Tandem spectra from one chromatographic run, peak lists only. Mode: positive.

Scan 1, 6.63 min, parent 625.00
1. 461.1425 1000
2. 265.1079 548
3. 207.0659 369
4. 149.0237 310
5. 462.1461 207
6. 425.1591 131
7. 403.1003 98
8. 189.0555 82
9. 229.0481 81
10. 266.1112 77
11. 453.1168 74
12. 328.2639 69
13. 266.1931 67
14. 421.1527 66

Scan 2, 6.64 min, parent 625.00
1. 461.1426 1000
2. 265.1080 547
3. 207.0659 368
4. 149.0238 316
5. 462.1462 210
6. 403.1006 97
7. 453.1167 88
8. 189.0560 85
9. 425.1591 84
10. 266.1113 79
11. 229.0484 70
12. 421.1518 64
13. 277.0719 56
14. 266.1927 56

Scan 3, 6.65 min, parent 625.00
1. 461.1423 1000
2. 265.1077 600
3. 207.0658 398
4. 149.0238 348
5. 462.1460 224
6. 453.1166 113
7. 189.0558 94
8. 266.1109 92
9. 403.0999 91
10. 163.0579 90
11. 157.1012 83
12. 177.0733 67
13. 305.1007 67
14. 229.0481 67

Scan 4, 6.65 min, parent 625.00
1. 461.1426 1000
2. 265.1078 616
3. 207.0659 432
4. 149.0241 407
5. 163.0582 215
6. 462.1463 214
7. 157.1015 185
8. 177.0732 169
9. 162.0501 157
10. 453.1167 149
11. 161.0426 136
12. 147.0269 123
13. 148.0343 113
14. 172.1250 109

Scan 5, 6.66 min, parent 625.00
1. 461.1422 1000
2. 265.1076 634
3. 207.0657 458
4. 149.0240 431
5. 163.0576 413
6. 157.1014 362
7. 177.0733 328
8. 162.0497 306
9. 161.0424 264
10. 147.0268 253
11. 148.0341 228
12. 172.1250 224
13. 462.1458 213
14. 176.0654 183

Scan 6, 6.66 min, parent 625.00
1. 461.1424 1000
2. 163.0576 669
3. 265.1079 653
4. 157.1014 569
5. 177.0733 536
6. 162.0498 502
7. 149.0244 499
8. 207.0657 481
9. 161.0424 415
10. 147.0269 409
11. 148.0342 375
12. 172.1251 357
13. 245.0983 304
14. 176.0655 286

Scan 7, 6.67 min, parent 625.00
1. 163.0578 1000
2. 461.1426 932
3. 157.1017 851
4. 177.0735 799
5. 240.2330 783
6. 162.0499 733
7. 265.1082 663
8. 161.0426 642
9. 147.0269 612
10. 148.0343 563
11. 172.1250 526
12. 149.0247 519
13. 207.0659 518
14. 245.0981 441

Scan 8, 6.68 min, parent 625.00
1. 240.2333 1000
2. 163.0576 834
3. 157.1016 708
4. 177.0736 678
5. 382.1994 664
6. 162.0499 611
7. 161.0426 522
8. 147.0270 502
9. 461.1433 475
10. 447.2935 448
11. 148.0342 445
12. 172.1251 434
13. 265.1078 372
14. 207.0659 366

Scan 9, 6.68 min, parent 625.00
1. 240.2330 1000
2. 163.0576 951
3. 382.1995 945
4. 157.1016 807
5. 177.0736 749
6. 162.0500 699
7. 447.2935 676
8. 161.0426 601
9. 147.0267 564
10. 148.0343 523
11. 172.1253 509
12. 176.0656 398
13. 142.0778 381
14. 245.0981 380

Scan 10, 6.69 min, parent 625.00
1. 407.1119 1000
2. 163.0578 843
3. 157.1017 725
4. 177.0738 680
5. 162.0498 626
6. 447.2938 587
7. 161.0429 537
8. 147.0272 519
9. 148.0343 475
10. 172.1250 435
11. 176.0655 359
12. 240.2333 350
13. 382.1997 337
14. 207.0658 333

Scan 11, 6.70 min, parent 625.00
1. 407.1119 1000
2. 163.0579 611
3. 157.1017 545
4. 177.0734 475
5. 162.0500 458
6. 161.0428 409
7. 147.0270 371
8. 148.0341 354
9. 447.2936 335
10. 172.1251 312
11. 401.0954 298
12. 176.0656 253
13. 142.0782 250
14. 220.9737 232

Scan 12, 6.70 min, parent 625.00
1. 407.1121 1000
2. 163.0579 391
3. 157.1018 337
4. 177.0740 314
5. 162.0502 292
6. 401.0960 284
7. 447.2938 274
8. 220.9736 255
9. 161.0428 251
10. 147.0268 247
11. 148.0344 226
12. 325.0338 217
13. 172.1251 214
14. 207.0661 212

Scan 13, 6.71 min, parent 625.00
1. 407.1122 1000
2. 447.2939 319
3. 401.0954 266
4. 220.9736 262
5. 207.0658 224
6. 325.0338 203
7. 163.0580 189
8. 408.1150 171
9. 157.1018 166
10. 177.0739 154
11. 242.9551 147
12. 423.0863 132
13. 149.0243 131
14. 162.0503 129

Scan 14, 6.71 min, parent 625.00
1. 407.1121 1000
2. 447.2935 431
3. 401.0957 298
4. 207.0660 253
5. 220.9735 225
6. 325.0344 217
7. 408.1155 164
8. 242.9554 156
9. 149.0240 143
10. 319.0169 137
11. 423.0863 134
12. 265.1082 116
13. 569.1285 98
14. 385.1304 97

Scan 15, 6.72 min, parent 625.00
1. 407.1119 1000
2. 447.2937 619
3. 401.0955 300
4. 207.0662 264
5. 325.0338 214
6. 220.9730 187
7. 149.0242 169
8. 408.1160 164
9. 242.9552 150
10. 265.1078 142
11. 319.0172 131
12. 448.2969 129
13. 423.0858 122
14. 201.0474 86

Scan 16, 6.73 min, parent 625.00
1. 407.1122 1000
2. 447.2939 815
3. 207.0662 286
4. 401.0957 257
5. 325.0338 204
6. 149.0239 186
7. 448.2975 176
8. 265.1085 159
9. 408.1156 150
10. 242.9555 145
11. 220.9737 144
12. 319.0171 124
13. 423.0863 122
14. 229.0481 106

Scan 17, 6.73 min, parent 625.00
1. 447.2937 1000
2. 407.1120 912
3. 207.0659 296
4. 401.0959 223
5. 448.2970 214
6. 149.0239 210
7. 265.1080 189
8. 325.0333 172
9. 408.1148 145
10. 229.0478 140
11. 242.9554 123
12. 268.2071 122
13. 423.0866 113
14. 319.0167 101

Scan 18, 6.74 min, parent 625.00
1. 447.2936 1000
2. 407.1118 638
3. 207.0661 262
4. 287.1735 259
5. 448.2969 214
6. 149.0239 179
7. 265.1084 165
8. 331.2365 160
9. 401.0952 134
10. 229.0482 126
11. 268.2071 124
12. 325.0338 116
13. 210.1496 109
14. 408.1155 105

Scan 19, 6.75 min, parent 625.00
1. 447.2939 1000
2. 287.1741 710
3. 407.1126 372
4. 331.2361 253
5. 207.0658 228
6. 448.2968 212
7. 265.1080 149
8. 149.0240 148
9. 288.1771 121
10. 268.2074 107
11. 210.1488 103
12. 229.0481 98
13. 279.0949 93
14. 210.1856 89

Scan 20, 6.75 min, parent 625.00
1. 287.1739 1000
2. 447.2937 717
3. 331.2368 179
4. 288.1772 171
5. 207.0662 160
6. 448.2968 149
7. 407.1119 143
8. 265.1082 118
9. 149.0242 106
10. 380.1846 75
11. 210.1491 72
12. 279.0949 70
13. 268.2084 63
14. 84.9600 63

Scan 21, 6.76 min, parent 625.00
1. 287.1738 1000
2. 447.2933 527
3. 288.1768 165
4. 207.0661 142
5. 265.1077 134
6. 511.1587 129
7. 448.2975 122
8. 149.0236 104
9. 331.2361 90
10. 380.1841 78
11. 339.1567 64
12. 407.1121 62
13. 84.9600 52
14. 101.0349 52

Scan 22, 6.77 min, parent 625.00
1. 287.1741 1000
2. 511.1585 767
3. 447.2937 547
4. 265.1081 393
5. 149.0239 234
6. 207.0659 230
7. 512.1625 201
8. 288.1775 173
9. 448.2978 117
10. 380.1846 77
11. 339.1571 68
12. 266.1930 64
13. 84.9602 63
14. 279.0951 60

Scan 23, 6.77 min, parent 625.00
1. 511.1583 1000
2. 265.1078 425
3. 512.1620 265
4. 287.1739 246
5. 149.0239 231
6. 207.0660 184
7. 447.2935 179
8. 266.1114 65
9. 513.1649 52
10. 288.1770 42
11. 527.1321 40
12. 287.0902 38
13. 448.2956 37
14. 511.3869 35

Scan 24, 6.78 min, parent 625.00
1. 511.1584 1000
2. 265.1080 791
3. 149.0238 426
4. 207.0659 312
5. 512.1616 245
6. 447.2934 139
7. 266.1115 121
8. 287.1741 94
9. 527.1323 84
10. 287.0903 71
11. 513.1658 57
12. 189.0558 39
13. 150.0275 36
14. 208.0691 34

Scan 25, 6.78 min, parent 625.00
1. 511.1584 1000
2. 265.1078 505
3. 149.0238 287
4. 512.1611 237
5. 207.0655 195
6. 266.1110 81
7. 527.1322 56
8. 447.2929 50
9. 513.1674 48
10. 287.0894 46
11. 189.0553 24
12. 150.0271 23
13. 208.0687 23
14. 247.0576 21

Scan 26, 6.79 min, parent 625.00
1. 511.1582 1000
2. 265.1078 398
3. 512.1608 238
4. 149.0237 233
5. 207.0657 161
6. 266.1110 67
7. 527.1315 46
8. 287.0897 40
9. 513.1639 40
10. 447.2928 27
11. 189.0555 21

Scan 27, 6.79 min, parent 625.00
1. 511.1579 1000
2. 265.1083 347
3. 512.1623 240
4. 149.0240 204
5. 207.0659 143
6. 266.1115 56
7. 527.1324 41
8. 513.1653 37
9. 287.0901 33

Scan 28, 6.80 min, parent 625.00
1. 511.1583 1000
2. 265.1081 312
3. 512.1621 225
4. 149.0239 176
5. 207.0659 130
6. 266.1115 48
7. 527.1323 37
8. 513.1661 37
9. 287.0901 29

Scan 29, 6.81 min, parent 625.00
1. 511.1585 1000
2. 265.1078 289
3. 512.1625 255
4. 149.0239 168
5. 207.0658 133
6. 266.1112 44
7. 513.1634 35
8. 527.1319 35
9. 287.0900 28
10. 453.1163 20

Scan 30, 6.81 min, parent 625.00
1. 511.1581 1000
2. 265.1078 290
3. 512.1623 258
4. 149.0238 173
5. 207.0657 168
6. 266.1112 45
7. 513.1667 42
8. 527.1324 37
9. 453.1164 36
10. 287.0898 29
11. 305.1003 23
12. 329.1373 22
13. 208.0690 20

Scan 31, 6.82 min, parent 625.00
1. 511.1588 1000
2. 265.1080 315
3. 512.1637 246
4. 207.0659 225
5. 149.0239 205
6. 453.1166 57
7. 266.1112 47
8. 527.1323 43
9. 305.1003 39
10. 513.1648 36
11. 287.0899 35
12. 208.0695 28
13. 247.0588 27

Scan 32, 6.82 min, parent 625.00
1. 511.1590 1000
2. 265.1078 320
3. 207.0659 245
4. 512.1628 224
5. 149.0239 214
6. 453.1164 61
7. 266.1115 49
8. 305.1006 46
9. 527.1319 46
10. 287.0898 36
11. 208.0692 31
12. 513.1642 29
13. 247.0584 28

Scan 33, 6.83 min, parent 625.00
1. 511.1584 1000
2. 265.1080 294
3. 512.1617 235
4. 207.0661 233
5. 149.0240 196
6. 453.1166 58
7. 266.1118 46
8. 527.1324 43
9. 305.1008 42
10. 513.1644 34
11. 287.0901 33
12. 208.0693 27
13. 247.0586 27

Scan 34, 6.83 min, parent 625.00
1. 511.1585 1000
2. 265.1080 276
3. 512.1625 231
4. 207.0660 219
5. 149.0240 185
6. 453.1165 56
7. 266.1118 43
8. 305.1005 41
9. 527.1322 40
10. 513.1655 38
11. 287.0901 31
12. 208.0697 27
13. 247.0583 25

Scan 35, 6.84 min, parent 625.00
1. 511.1581 1000
2. 512.1614 250
3. 265.1076 245
4. 207.0658 204
5. 149.0238 168
6. 453.1161 49
7. 305.1003 39
8. 266.1111 37
9. 527.1320 35
10. 513.1636 31
11. 287.0896 27
12. 208.0688 25
13. 247.0579 23

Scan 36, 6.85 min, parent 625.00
1. 511.1584 1000
2. 265.1078 244
3. 207.0658 216
4. 512.1619 214
5. 149.0237 167
6. 453.1162 54
7. 305.1000 41
8. 513.1666 37
9. 527.1321 36
10. 266.1112 35
11. 287.0899 28
12. 208.0687 27
13. 247.0586 25

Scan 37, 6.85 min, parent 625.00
1. 511.1585 1000
2. 265.1081 243
3. 207.0659 242
4. 512.1621 242
5. 149.0239 183
6. 453.1165 73
7. 305.1006 45
8. 527.1321 37
9. 274.2747 36
10. 266.1115 35
11. 513.1637 33
12. 208.0695 30
13. 287.0904 30
14. 247.0589 28

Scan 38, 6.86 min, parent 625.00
1. 511.1589 1000
2. 207.0657 378
3. 265.1079 331
4. 149.0238 320
5. 512.1617 292
6. 453.1160 186
7. 274.2750 144
8. 305.1004 65
9. 513.1646 54
10. 297.0401 52
11. 527.1323 51
12. 266.1113 49
13. 189.0554 45
14. 208.0688 43

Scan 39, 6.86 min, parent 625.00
1. 511.1584 1000
2. 149.0238 475
3. 207.0658 459
4. 453.1161 400
5. 265.1078 365
6. 274.2750 239
7. 512.1613 216
8. 297.0399 153
9. 355.0819 125
10. 189.0552 102
11. 454.1196 92
12. 413.1239 80
13. 305.1001 58
14. 208.0691 54

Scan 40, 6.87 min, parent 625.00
1. 511.1579 1000
2. 453.1158 641
3. 149.0238 635
4. 207.0657 528
5. 265.1077 381
6. 297.0397 300
7. 274.2746 254
8. 355.0813 241
9. 512.1620 233
10. 189.0550 184
11. 454.1190 156
12. 413.1235 149
13. 121.0288 78
14. 208.0690 64

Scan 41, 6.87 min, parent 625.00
1. 511.1589 1000
2. 453.1151 975
3. 149.0238 970
4. 207.0660 782
5. 297.0403 588
6. 265.1080 499
7. 355.0821 485
8. 189.0553 354
9. 413.1242 304
10. 512.1619 298
11. 274.2751 283
12. 454.1199 182
13. 121.0291 153
14. 327.1425 124

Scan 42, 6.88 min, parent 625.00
1. 453.1161 1000
2. 149.0240 848
3. 207.0657 517
4. 511.1584 517
5. 297.0401 471
6. 355.0818 381
7. 265.1077 281
8. 189.0551 273
9. 413.1238 236
10. 454.1197 191
11. 512.1616 138
12. 327.1420 125
13. 121.0288 121
14. 274.2749 121

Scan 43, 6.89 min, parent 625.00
1. 453.1162 1000
2. 149.0235 796
3. 297.0402 405
4. 207.0658 404
5. 355.0820 331
6. 511.1583 277
7. 189.0553 234
8. 413.1240 214
9. 454.1198 191
10. 265.1078 182
11. 327.1423 139
12. 121.0289 105
13. 475.0981 81
14. 298.0438 68

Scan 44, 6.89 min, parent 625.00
1. 453.1164 1000
2. 149.0236 710
3. 207.0656 339
4. 297.0398 334
5. 355.0816 275
6. 454.1197 207
7. 189.0550 183
8. 413.1238 181
9. 511.1577 157
10. 327.1418 146
11. 265.1073 130
12. 121.0287 92
13. 475.0977 77
14. 298.0432 57

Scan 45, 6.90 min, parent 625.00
1. 453.1154 1000
2. 149.0238 486
3. 207.0658 325
4. 297.0401 281
5. 355.0818 236
6. 327.1422 187
7. 454.1197 184
8. 511.1582 180
9. 413.1237 158
10. 189.0553 147
11. 265.1079 121
12. 475.0984 77
13. 121.0289 77
14. 561.4359 47

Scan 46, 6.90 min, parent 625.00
1. 453.1161 1000
2. 149.0238 829
3. 207.0656 611
4. 327.1420 591
5. 511.1581 575
6. 297.0399 395
7. 355.0818 351
8. 265.1076 255
9. 454.1195 243
10. 413.1236 235
11. 189.0550 217
12. 512.1616 145
13. 475.0980 140
14. 121.0289 120

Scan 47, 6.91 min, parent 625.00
1. 327.1422 1000
2. 453.1156 791
3. 511.1576 710
4. 149.0236 696
5. 207.0654 574
6. 297.0397 290
7. 265.1076 263
8. 355.0815 250
9. 349.1235 241
10. 512.1611 181
11. 328.1451 177
12. 454.1189 171
13. 413.1237 169
14. 189.0548 165

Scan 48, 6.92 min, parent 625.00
1. 327.1431 1000
2. 453.1159 644
3. 149.0237 555
4. 511.1580 468
5. 207.0656 435
6. 349.1238 321
7. 297.0399 236
8. 328.1453 218
9. 355.0817 206
10. 265.1077 184
11. 454.1191 144
12. 189.0550 140
13. 413.1237 138
14. 512.1617 118

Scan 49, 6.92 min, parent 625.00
1. 327.1431 1000
2. 453.1156 715
3. 149.0237 610
4. 207.0654 412
5. 349.1236 379
6. 511.1577 296
7. 297.0396 287
8. 355.0815 247
9. 328.1451 232
10. 265.1077 169
11. 189.0549 167
12. 454.1189 165
13. 413.1231 163
14. 121.0287 106

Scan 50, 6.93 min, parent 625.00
1. 327.1432 1000
2. 453.1162 824
3. 149.0238 631
4. 349.1239 389
5. 207.0655 388
6. 297.0401 313
7. 355.0817 269
8. 328.1455 227
9. 454.1195 197
10. 413.1239 174
11. 189.0552 173
12. 511.1585 162
13. 265.1078 147
14. 121.0287 111

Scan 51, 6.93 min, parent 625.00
1. 327.1431 1000
2. 453.1163 864
3. 149.0238 618
4. 349.1239 389
5. 207.0654 372
6. 297.0401 308
7. 355.0820 261
8. 328.1454 212
9. 454.1196 200
10. 413.1238 174
11. 189.0550 160
12. 265.1079 130
13. 121.0290 114
14. 281.1367 108

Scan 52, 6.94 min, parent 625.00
1. 327.1430 1000
2. 453.1165 898
3. 149.0240 622
4. 207.0659 390
5. 349.1243 377
6. 297.0405 294
7. 355.0822 259
8. 454.1201 207
9. 328.1455 188
10. 413.1237 170
11. 189.0554 161
12. 265.1083 133
13. 281.1366 112
14. 121.0291 110

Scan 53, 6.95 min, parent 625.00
1. 453.1163 1000
2. 327.1424 925
3. 149.0238 679
4. 207.0656 440
5. 349.1239 326
6. 297.0403 303
7. 355.0818 268
8. 454.1197 225
9. 413.1241 181
10. 189.0552 157
11. 328.1454 151
12. 265.1079 147
13. 475.0982 124
14. 121.0287 120

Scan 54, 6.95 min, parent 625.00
1. 453.1160 1000
2. 149.0238 647
3. 327.1417 486
4. 207.0656 396
5. 297.0400 279
6. 355.0817 246
7. 454.1197 225
8. 349.1239 180
9. 413.1234 165
10. 189.0552 143
11. 265.1077 139
12. 475.0980 118
13. 121.0288 112
14. 328.1452 71

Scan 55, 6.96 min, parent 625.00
1. 453.1161 1000
2. 149.0238 670
3. 207.0659 407
4. 297.0401 273
5. 355.0819 252
6. 454.1195 222
7. 327.1420 192
8. 413.1236 166
9. 265.1076 143
10. 189.0553 139
11. 475.0980 121
12. 121.0288 117
13. 425.1581 85
14. 349.1243 78

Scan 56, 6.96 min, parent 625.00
1. 453.1161 1000
2. 149.0238 690
3. 207.0659 419
4. 297.0405 276
5. 355.0818 251
6. 454.1196 220
7. 425.1584 171
8. 413.1238 171
9. 265.1075 163
10. 189.0554 145
11. 475.0987 129
12. 121.0291 123
13. 225.1966 119
14. 327.1423 96

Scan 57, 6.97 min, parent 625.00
1. 453.1165 1000
2. 149.0238 745
3. 207.0660 469
4. 225.1970 450
5. 425.1585 317
6. 297.0402 271
7. 355.0818 247
8. 454.1204 214
9. 100.1123 207
10. 265.1078 207
11. 413.1237 183
12. 84.0814 167
13. 189.0554 148
14. 143.1182 145

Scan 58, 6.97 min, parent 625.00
1. 225.1968 1000
2. 453.1161 675
3. 149.0238 619
4. 207.0659 458
5. 100.1125 446
6. 425.1578 375
7. 84.0813 327
8. 143.1183 323
9. 339.1573 239
10. 222.1281 226
11. 265.1070 204
12. 297.0402 194
13. 355.0821 191
14. 226.2002 155

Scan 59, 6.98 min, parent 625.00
1. 225.1971 1000
2. 100.1125 443
3. 143.1180 321
4. 149.0238 317
5. 207.0656 292
6. 339.1573 260
7. 84.0814 254
8. 453.1162 228
9. 425.1581 215
10. 222.1279 198
11. 226.2003 153
12. 265.1077 151
13. 83.0859 141
14. 382.1997 129

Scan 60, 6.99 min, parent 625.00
1. 225.1969 1000
2. 382.1994 732
3. 100.1126 478
4. 143.1183 333
5. 207.0663 299
6. 339.1574 286
7. 149.0240 258
8. 222.1280 199
9. 84.0816 187
10. 383.2029 180
11. 265.1078 177
12. 226.2002 158
13. 83.0863 150
14. 373.1982 148

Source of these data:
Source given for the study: cover crops
This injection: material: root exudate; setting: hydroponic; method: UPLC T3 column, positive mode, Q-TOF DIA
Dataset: CoverCrop RootExudates LCMS/MS DIA
Keywords: cover crops, root exudates
